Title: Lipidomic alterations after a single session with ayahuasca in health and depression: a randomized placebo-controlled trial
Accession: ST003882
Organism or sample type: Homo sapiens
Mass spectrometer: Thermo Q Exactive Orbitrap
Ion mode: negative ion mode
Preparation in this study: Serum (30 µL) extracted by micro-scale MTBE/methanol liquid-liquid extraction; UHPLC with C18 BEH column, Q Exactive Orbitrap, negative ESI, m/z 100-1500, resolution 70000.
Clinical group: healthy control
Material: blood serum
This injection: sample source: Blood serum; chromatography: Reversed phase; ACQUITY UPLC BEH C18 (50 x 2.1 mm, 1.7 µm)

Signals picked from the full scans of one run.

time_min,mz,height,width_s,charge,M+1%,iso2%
10.98,375.239,2.9e5,9,-,-,-
10.98,227.129,2.8e5,7,-,-,-
10.99,925.810,5.0e5,6,1,66,-
10.99,301.202,3.2e5,3,-,-,-
10.99,485.308,2.6e5,11,-,-,-
10.99,325.239,2.6e5,12,-,-,-
11.00,680.620,4.4e5,6,-,-,-
11.00,709.610,4.4e5,4,-,-,-
11.00,297.008,3.5e5,42,-,-,-
11.00,289.129,2.9e5,28,-,-,-
11.01,682.592,5.2e5,5,-,-,-
11.01,351.221,5.2e5,47,-,-,-
11.01,549.365,3.7e5,17,-,-,-
11.01,952.829,3.2e5,6,-,-,-
11.01,461.240,2.9e5,13,-,-,-
11.01,395.389,2.5e5,12,-,-,-
11.01,871.661,2.4e5,4,-,-,-
11.02,224.023,3.1e5,8,-,-,-
11.02,209.969,2.8e5,11,-,-,-
11.02,227.092,2.4e5,11,-,-,-
11.04,217.014,4.2e5,6,-,-,-
11.04,305.161,3.8e5,11,-,-,-
11.04,306.027,2.8e5,19,-,-,-
11.04,215.129,2.6e5,16,-,-,-
11.04,174.992,2.4e5,6,-,-,-
11.04,484.314,2.0e5,9,-,-,-
11.05,287.045,2.4e5,13,-,-,-
11.06,159.976,2.9e5,4,-,-,-
11.06,257.052,2.8e5,9,-,-,-
11.06,229.144,2.5e5,10,-,-,-
11.07,478.934,3.0e5,11,-,-,-
11.07,517.302,2.9e5,22,-,-,-
11.08,789.770,4.0e5,6,-,-,-
11.08,772.529,3.6e5,4,-,-,-
11.08,790.774,3.2e5,6,-,-,-
11.10,878.534,3.0e5,10,-,-,-
11.10,361.223,3.0e5,16,-,-,-
11.11,708.652,5.0e5,6,-,-,-
11.11,889.513,3.8e5,13,-,-,-
11.11,1063.574,3.2e5,8,-,-,-
11.11,1067.551,3.0e5,11,-,-,-
11.11,869.610,2.6e5,6,-,-,-
11.11,327.145,2.6e5,15,-,-,-
11.12,879.529,3.6e5,8,-,-,-
11.12,303.182,3.0e5,6,-,-,-
11.12,361.187,2.8e5,13,-,-,-
11.12,429.213,2.7e5,4,-,-,-
11.13,173.957,3.8e5,6,-,-,-
11.13,129.019,2.9e5,6,-,-,-
11.13,353.137,2.6e5,10,-,-,-
11.14,603.251,4.6e5,15,-,-,-
11.14,287.150,3.3e5,5,-,-,-
11.14,755.543,3.0e5,9,-,-,-
11.14,255.124,2.9e5,8,-,-,-
11.14,988.570,2.7e5,5,-,-,-
11.14,489.271,2.4e5,6,-,-,-
11.15,831.818,3.6e5,9,-,-,-
11.15,287.187,3.2e5,10,-,-,-
11.15,949.569,2.7e5,10,-,-,-
11.15,248.080,2.5e5,8,-,-,-
11.15,234.976,2.3e5,7,-,-,-
11.15,365.137,2.2e5,3,-,-,-
11.17,217.014,4.6e5,6,-,-,-
11.17,834.545,4.5e5,12,-,-,-
11.17,882.624,3.5e5,12,-,-,-
11.17,503.286,3.0e5,3,-,-,-
11.17,345.192,2.8e5,19,-,-,-
11.17,159.976,2.8e5,6,-,-,-
11.17,418.968,2.6e5,8,-,-,-
11.18,1003.607,4.0e5,14,-,-,-
11.18,951.564,3.1e5,14,-,-,-
11.19,1042.530,5.1e5,14,1,70,-
11.19,877.531,4.9e5,15,-,-,-
11.19,1057.579,2.9e5,4,-,-,-
11.19,764.599,2.9e5,11,-,-,-
11.19,414.888,2.9e5,3,-,-,-
11.19,633.619,2.3e5,4,-,-,-
11.19,351.252,2.3e5,16,-,-,-
11.19,192.139,2.2e5,6,-,-,-
11.20,747.582,4.9e5,17,-,-,-
11.20,702.597,4.1e5,15,-,-,-
11.20,403.270,2.9e5,16,-,-,-
11.20,224.023,2.8e5,18,-,-,-
11.20,447.224,2.7e5,5,-,-,-
11.20,187.134,2.1e5,5,-,-,-
11.20,921.572,2.0e5,8,-,-,-
11.21,802.811,4.1e5,8,-,-,-
11.21,1004.609,3.6e5,16,1,66,-
11.21,591.573,2.8e5,8,-,-,-
11.21,627.019,2.0e5,6,-,-,-
11.23,1113.568,4.6e5,11,-,-,-
11.23,417.322,3.6e5,11,-,-,-
11.23,988.571,3.3e5,6,1,84,-
11.23,977.922,2.9e5,18,-,-,-
11.23,953.662,2.2e5,9,-,-,-
11.24,350.948,3.7e5,77,-,-,-
11.24,377.058,3.7e5,8,-,-,-
11.24,453.395,3.0e5,6,-,-,-
11.24,301.202,2.6e5,9,-,-,-
11.24,102.850,2.0e5,11,-,-,-
